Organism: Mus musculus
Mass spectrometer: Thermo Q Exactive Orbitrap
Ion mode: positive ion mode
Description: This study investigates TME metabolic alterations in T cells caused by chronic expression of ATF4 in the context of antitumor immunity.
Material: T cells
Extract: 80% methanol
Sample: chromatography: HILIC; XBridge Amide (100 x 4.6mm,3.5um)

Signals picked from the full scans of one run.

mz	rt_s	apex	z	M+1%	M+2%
382.917	592	4.1e4	-	-	-
135.084	592	3.3e4	-	-	-
175.119	592	2.9e4	-	-	-
213.063	592	2.1e4	-	-	-
220.019	592	1.7e4	-	-	-
132.097	593	2.4e5	-	-	-
257.185	593	1.4e5	-	-	-
251.069	593	9.6e4	-	-	-
255.064	593	8.0e4	-	-	-
372.951	593	7.5e4	-	-	-
132.126	593	7.0e4	-	-	-
132.084	593	6.1e4	-	-	-
216.948	593	5.4e4	-	-	-
202.180	593	3.5e4	-	-	-
544.928	593	2.8e4	-	-	-
136.021	593	2.0e4	-	-	-
189.087	593	1.8e4	-	-	-
175.107	595	8.3e4	-	-	-
162.107	595	7.5e4	-	-	-
118.090	595	5.7e4	-	-	-
190.129	595	3.4e4	-	-	-
249.155	595	3.4e4	-	-	-
348.006	595	2.8e4	-	-	-
218.943	595	2.3e4	-	-	-
98.919	595	1.8e4	-	-	-
125.084	595	1.7e4	-	-	-
90.091	597	4.6e5	1	4	-
134.117	597	2.1e5	-	-	-
60.056	597	1.3e5	-	-	-
176.139	597	7.9e4	-	-	-
162.119	597	7.4e4	-	-	-
232.922	597	5.2e4	-	-	-
254.160	597	4.8e4	-	-	-
384.114	597	3.7e4	-	-	-
116.107	597	3.6e4	-	-	-
183.061	597	3.1e4	-	-	-
217.104	597	3.0e4	-	-	-
80.948	597	2.8e4	-	-	-
188.139	597	2.4e4	-	-	-
326.107	597	2.4e4	-	-	-
118.092	597	2.2e4	-	-	-
210.100	597	2.2e4	-	-	-
96.922	598	6.6e4	-	-	-
163.110	598	4.3e4	-	-	-
200.068	598	2.2e4	-	-	-
131.089	598	2.0e4	-	-	-
112.896	600	5.2e4	-	-	-
146.159	600	4.8e4	-	-	-
162.103	600	3.9e4	-	-	-
164.029	600	3.8e4	-	-	-
380.111	600	3.8e4	-	-	-
132.114	600	3.0e4	-	-	-
80.993	600	2.2e4	-	-	-
180.003	602	4.6e4	-	-	-
83.058	602	3.4e4	-	-	-
200.139	602	2.8e4	-	-	-
98.059	602	2.3e4	-	-	-
218.211	602	1.8e4	-	-	-
181.108	602	1.7e4	-	-	-
193.154	604	6.9e4	-	-	-
194.092	604	2.2e4	-	-	-
144.982	604	2.2e4	-	-	-
177.102	604	2.1e4	-	-	-
178.086	605	3.3e4	-	-	-
75.063	605	2.6e4	-	-	-
130.123	605	2.5e4	-	-	-
84.044	607	2.9e5	-	-	-
132.097	607	2.7e5	-	-	-
118.061	607	2.3e5	-	-	-
653.129	607	1.8e5	1	24	25
308.076	607	1.2e5	-	-	-
675.110	607	6.8e4	-	-	-
168.123	607	4.1e4	-	-	-
76.021	607	3.3e4	-	-	-
214.118	607	3.0e4	-	-	-
174.076	607	2.7e4	-	-	-
193.133	607	2.5e4	-	-	-
105.070	607	2.4e4	-	-	-
338.161	607	2.4e4	-	-	-
384.149	607	2.2e4	-	-	-
102.055	609	4.6e5	-	-	-
171.076	609	4.4e5	1	7	-
637.155	609	3.2e5	1	23	-
173.128	609	2.8e5	-	-	-
179.048	609	9.3e4	-	-	-
118.082	609	6.9e4	-	-	-
176.092	609	6.4e4	-	-	-
295.113	609	5.9e4	-	-	-
147.089	609	5.8e4	-	-	-
189.087	609	5.3e4	-	-	-
77.021	609	5.2e4	-	-	-
278.123	609	5.1e4	-	-	-
132.112	609	5.0e4	-	-	-
233.059	609	4.5e4	-	-	-
366.143	609	3.2e4	-	-	-
140.082	609	3.0e4	-	-	-
245.186	609	2.9e4	-	-	-
172.060	609	2.8e4	-	-	-
198.123	609	2.7e4	-	-	-
186.087	609	2.5e4	-	-	-
76.019	609	2.3e4	-	-	-
112.076	609	2.1e4	-	-	-
85.084	609	2.0e4	-	-	-
148.065	610	4.3e5	-	-	-
148.066	610	3.2e5	-	-	-
173.092	610	2.7e5	-	-	-
149.057	610	2.1e5	-	-	-
148.068	610	1.4e5	-	-	-
161.128	610	1.1e5	-	-	-
422.105	610	9.2e4	-	-	-
252.144	610	9.1e4	-	-	-
151.096	610	6.8e4	-	-	-
148.081	610	6.5e4	-	-	-
659.138	610	5.8e4	-	-	-
131.034	610	4.3e4	-	-	-
103.086	610	3.8e4	-	-	-
202.107	610	3.3e4	-	-	-
253.129	610	3.1e4	-	-	-
147.055	610	2.9e4	-	-	-
201.016	610	2.5e4	-	-	-
168.092	610	2.4e4	-	-	-
208.133	610	2.3e4	-	-	-
236.149	612	2.4e5	1	13	-
148.050	612	9.4e4	-	-	-
186.016	612	6.2e4	-	-	-
231.124	612	5.0e4	-	-	-
132.119	612	4.8e4	-	-	-
148.074	612	4.2e4	-	-	-
174.087	612	4.2e4	-	-	-
499.107	612	3.9e4	-	-	-
298.096	612	3.6e4	-	-	-
245.113	612	3.4e4	-	-	-
144.081	612	3.1e4	-	-	-
256.175	612	2.9e4	-	-	-
148.043	612	2.9e4	-	-	-
247.166	612	2.5e4	-	-	-
187.144	612	2.1e4	-	-	-
368.028	614	1.3e5	-	-	-
352.054	614	1.2e5	-	-	-
192.024	614	1.2e5	-	-	-
145.133	614	6.8e4	-	-	-
223.972	614	5.6e4	-	-	-
90.058	614	5.4e4	-	-	-
207.112	614	5.4e4	-	-	-
231.097	614	5.1e4	-	-	-
339.077	614	5.1e4	-	-	-
272.150	614	3.3e4	-	-	-
203.102	614	3.3e4	-	-	-
131.090	614	2.6e4	-	-	-
236.122	614	2.5e4	-	-	-
155.154	614	2.5e4	-	-	-
230.186	614	2.2e4	-	-	-
180.113	614	2.0e4	-	-	-
128.071	615	2.9e5	-	-	-
104.082	615	7.2e4	-	-	-
178.992	615	6.9e4	-	-	-
384.002	615	6.1e4	-	-	-
152.047	615	5.8e4	-	-	-
390.010	615	5.1e4	-	-	-
515.081	615	5.1e4	-	-	-
190.097	615	4.9e4	-	-	-
72.044	615	4.7e4	-	-	-
210.940	615	4.2e4	-	-	-
175.119	615	4.0e4	-	-	-
377.032	615	4.0e4	-	-	-
152.070	615	3.8e4	-	-	-
112.896	615	3.1e4	-	-	-
244.190	615	2.8e4	-	-	-
374.036	615	2.5e4	-	-	-
231.133	615	2.5e4	-	-	-
384.114	615	2.3e4	-	-	-
713.065	615	2.0e4	-	-	-
396.413	615	1.9e4	-	-	-
198.209	617	2.7e5	-	-	-
203.113	617	7.1e4	-	-	-
355.051	617	5.6e4	-	-	-
405.984	617	3.8e4	-	-	-
204.009	617	2.8e4	-	-	-
126.091	617	2.3e4	-	-	-
289.186	617	2.2e4	-	-	-
184.181	617	2.1e4	-	-	-
117.066	619	1.7e5	-	-	-
90.058	619	5.8e4	-	-	-
146.159	619	4.3e4	-	-	-
188.092	619	2.7e4	-	-	-
242.175	619	2.6e4	-	-	-
118.082	620	5.5e4	-	-	-
120.102	620	5.1e4	-	-	-
165.113	620	2.7e4	-	-	-
145.097	622	5.3e4	-	-	-
151.123	622	3.3e4	-	-	-
84.044	624	2.9e5	-	-	-
148.055	624	2.5e5	-	-	-
166.053	624	1.5e5	-	-	-
215.118	624	7.1e4	-	-	-
336.087	624	5.4e4	-	-	-
279.093	624	5.1e4	-	-	-
230.078	624	4.2e4	-	-	-
375.198	624	3.8e4	-	-	-
188.201	624	3.8e4	-	-	-
